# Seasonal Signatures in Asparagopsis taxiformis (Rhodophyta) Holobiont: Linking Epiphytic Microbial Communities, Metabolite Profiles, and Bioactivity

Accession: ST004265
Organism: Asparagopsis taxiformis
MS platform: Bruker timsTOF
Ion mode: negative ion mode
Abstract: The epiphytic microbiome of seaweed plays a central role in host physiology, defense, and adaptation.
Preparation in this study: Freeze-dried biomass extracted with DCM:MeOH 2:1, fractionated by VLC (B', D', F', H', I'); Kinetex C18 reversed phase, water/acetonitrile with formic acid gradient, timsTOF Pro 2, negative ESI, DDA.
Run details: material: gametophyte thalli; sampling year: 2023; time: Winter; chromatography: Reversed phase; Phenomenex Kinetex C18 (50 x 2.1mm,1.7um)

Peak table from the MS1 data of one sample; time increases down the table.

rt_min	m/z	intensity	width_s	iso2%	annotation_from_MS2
8.99	585.5291	3.4e4	8	11
8.99	690.2842	1.4e4	35	-
8.99	323.2212	8.4e3	7	-
8.99	295.2261	7.3e3	7	-
8.99	561.4389	5.0e3	8	-
8.99	337.2365	4.6e3	7	-
8.99	729.6255	4.3e3	8	-
8.99	663.5054	4.0e3	7	-
8.99	373.2033	3.3e3	7	-
9.02	493.3362	5.1e4	7	-
9.02	761.4522	2.7e4	7	15
9.02	658.2781	4.5e3	17	-
9.05	811.4674	2.1e4	8	-
9.05	461.3637	4.4e3	8	-
9.07	355.3225	1.1e5	7	-	C22H43O3-
9.07	602.4467	6.7e3	7	-
9.07	676.2727	4.9e3	38	-
9.10	329.2889	6.5e4	65	-
9.10	443.2426	3.3e4	54	44
9.10	588.4315	5.0e3	7	-
9.10	691.2878	4.4e3	38	-
9.10	672.2938	3.3e3	17	-
9.13	407.2660	7.8e4	72	12
9.13	563.3996	1.4e4	7	-
9.13	651.4484	8.0e3	7	-
9.13	637.4330	4.6e3	7	-
9.13	837.4837	4.5e3	7	-
9.13	331.2653	4.2e3	7	-
9.16	604.4628	2.1e4	7	-
9.16	787.4676	1.9e4	12	20
9.16	654.4766	4.7e3	20	-
9.19	281.2493	1.6e6	7	2
9.19	611.5451	1.8e4	9	15
9.19	349.2366	5.0e3	7	-
9.22	737.4526	1.8e5	7	13
9.22	594.4206	1.4e4	7	-
9.25	700.3253	3.0e4	27	7
9.25	295.2651	1.4e4	11	-
9.25	468.2897	7.1e3	65	-
9.25	616.4627	6.6e3	7	-
9.25	680.3188	5.0e3	27	-
9.25	461.3641	4.3e3	9	-
9.25	640.3038	3.1e3	23	-
9.27	763.4680	1.4e5	7	16
9.27	612.4316	2.0e4	5	-
9.27	695.3131	2.0e4	5	-
9.27	687.3131	1.9e4	25	-
9.27	681.2978	1.2e4	5	-
9.27	516.2891	5.5e3	28	-
9.31	813.4837	3.5e4	7	16
9.31	686.5048	6.7e3	11	-
9.31	783.5278	4.0e3	15	-
9.34	596.4364	5.9e4	9	-
9.34	467.2872	2.1e4	63	-
9.37	789.4834	8.1e4	8	17
9.37	686.3095	6.3e4	27	-
9.37	589.4152	2.2e4	8	-
9.40	307.2651	4.9e4	7	-
9.40	751.4684	1.4e4	6	-
9.40	577.4149	7.6e3	13	-
9.43	839.4992	3.6e5	7	18
9.46	269.2493	1.6e5	7	2
9.46	599.5449	3.9e3	7	-
9.46	586.4511	3.2e3	9	-
9.49	610.4525	2.5e4	7	-
9.49	453.2715	2.3e4	38	11
9.49	598.4515	1.8e4	9	-
9.49	815.4993	1.2e4	9	-
9.52	591.4309	2.7e4	9	-
9.52	547.4056	1.2e4	13	-
9.52	559.4047	6.0e3	7	-
9.52	691.4572	4.7e3	8	-
9.55	700.5201	5.6e3	19	-
9.58	765.4832	1.2e6	8	14
9.58	242.1767	3.5e4	11	-	C13H24NO3-
9.58	658.2783	2.4e4	9	-
9.58	603.4311	1.1e4	9	-
9.58	672.2942	8.2e3	13	-
9.62	612.4674	2.4e4	8	-
9.62	614.4478	4.2e3	13	-
9.65	791.4988	3.1e5	8	15
9.65	573.4198	1.4e4	7	-
9.65	575.4343	9.5e3	8	-
9.65	843.5177	3.6e3	9	-
9.68	624.4674	7.0e4	7	-
9.68	157.1236	2.2e4	13	-
9.68	600.4671	1.8e4	7	-
9.68	561.4201	1.3e4	7	-
9.68	243.1799	5.2e3	11	-
9.68	720.2946	3.5e3	15	-
9.71	817.5139	6.5e3	7	-
9.71	605.4800	3.1e3	13	-
9.74	295.2649	1.2e5	9	-
9.74	134.8948	4.1e3	88	-
9.74	605.4467	4.0e3	9	-
9.77	779.4993	2.3e4	7	-
9.77	850.5067	1.9e4	62	-
9.77	804.5014	1.4e4	51	19
9.77	867.5302	7.5e3	7	-
9.80	638.4828	1.5e5	7	11
9.80	369.3014	1.2e4	9	-
9.80	616.4622	1.1e4	7	-
9.80	614.4820	5.2e3	9	-
9.80	743.4884	3.3e3	7	-
9.83	575.4357	3.7e4	9	10
9.83	628.4625	3.6e3	7	-
9.86	339.3274	2.5e5	9	3
9.86	840.4787	1.8e4	45	41
9.86	864.5220	1.6e4	42	15
9.86	851.5098	8.7e3	64	-
9.86	669.6221	5.1e3	11	-
9.86	783.5270	4.0e3	19	-
9.86	587.4358	3.8e3	7	-
9.86	645.4747	3.7e3	11	-
9.93	700.3250	8.0e4	15	6
9.93	658.2782	3.4e4	11	-
9.93	516.2887	1.4e4	15	-
9.93	672.2938	1.4e4	11	-
9.93	640.3036	1.2e4	15	-
9.93	676.2792	7.5e3	17	35
9.93	476.2766	6.7e3	15	-
9.93	391.0217	6.3e3	13	-
9.93	496.2825	5.9e3	15	-
9.93	313.2948	5.3e3	17	-
9.93	405.0379	4.4e3	13	-
9.93	332.2974	4.0e3	17	-
9.93	556.3015	3.7e3	17	-
9.96	283.2648	9.6e5	7	2
9.96	686.3093	2.4e5	15	5
9.96	793.5146	2.3e5	7	16
9.96	613.5601	1.8e4	7	-
9.96	666.3032	4.3e3	15	-
9.96	680.3190	3.4e3	17	-
9.99	819.5304	2.5e4	7	-
10.02	365.3430	1.1e5	11	4
10.02	383.3537	1.6e4	13	-
10.02	656.4937	9.5e3	5	-
10.02	769.5062	4.6e3	19	-
10.05	682.5100	9.3e3	6	-
10.08	309.2806	6.7e4	8	-
10.08	719.4874	1.7e4	8	-
10.08	589.4515	5.0e3	8	-
10.08	813.4812	3.7e3	9	-
10.08	441.3747	3.5e3	13	-
10.11	745.5031	1.0e4	11	-
10.11	626.2716	3.4e3	12	-
10.17	405.2867	5.4e3	71	-
10.17	949.6104	4.7e3	12	-
10.17	935.5946	3.8e3	12	-
10.20	441.2631	4.2e3	45	-
10.20	550.4486	3.8e3	8	-
10.23	451.2936	9.8e3	118	-
10.23	538.4483	3.1e3	8	-
10.25	720.2947	4.8e3	10	-
10.25	328.2863	3.7e3	10	-
10.28	491.1824	9.9e3	21	-
10.28	670.5091	6.0e3	7	-
10.31	311.2962	1.7e4	9	-
10.31	771.5192	4.7e3	10	-
10.34	562.4848	4.2e3	12	-
10.37	459.3274	1.7e4	11	-
10.40	389.3098	1.4e5	67	6
10.40	375.2941	8.7e4	73	6
10.40	821.5454	1.6e4	7	-
10.40	423.4213	1.5e4	52	-
10.40	847.5612	1.1e4	6	-
10.40	367.3583	7.0e3	18	-
10.46	686.3091	1.0e5	15	5
10.46	700.3248	3.8e4	15	6
10.46	607.4228	7.6e3	7	-
10.46	621.4377	6.5e3	7	-
10.46	323.2963	6.3e3	13	-
10.46	809.5423	6.3e3	18	-
10.46	623.4898	6.0e3	20	-
10.46	331.2879	5.9e3	56	-
10.46	516.2881	5.5e3	16	-
10.46	796.5284	4.6e3	18	-
10.49	297.2806	2.2e4	7	-
10.49	676.2787	8.3e3	15	30
10.49	818.3087	4.3e3	29	-
10.49	832.3237	4.2e3	33	-
10.49	365.2655	3.3e3	45	-
10.52	216.8333	6.6e3	73	-
10.52	871.5567	6.0e3	9	-
10.52	885.5734	5.0e3	9	-
10.52	609.4737	3.9e3	22	-
10.52	214.8353	3.3e3	73	-
10.55	182.9890	4.1e3	176	-
10.58	329.2888	1.0e5	45	-
10.58	682.3344	5.3e3	11	-
10.61	745.5109	3.9e4	11	-
10.61	759.5270	3.2e4	11	16
10.61	668.3191	1.4e4	9	-
10.61	735.4827	1.2e4	11	52
10.61	561.4518	8.7e3	20	-
10.61	564.4640	8.2e3	11	-
10.61	699.5066	6.1e3	11	-
10.61	218.8313	3.7e3	75	-
10.61	961.6097	3.3e3	13	-
10.64	607.4585	8.3e3	22	-
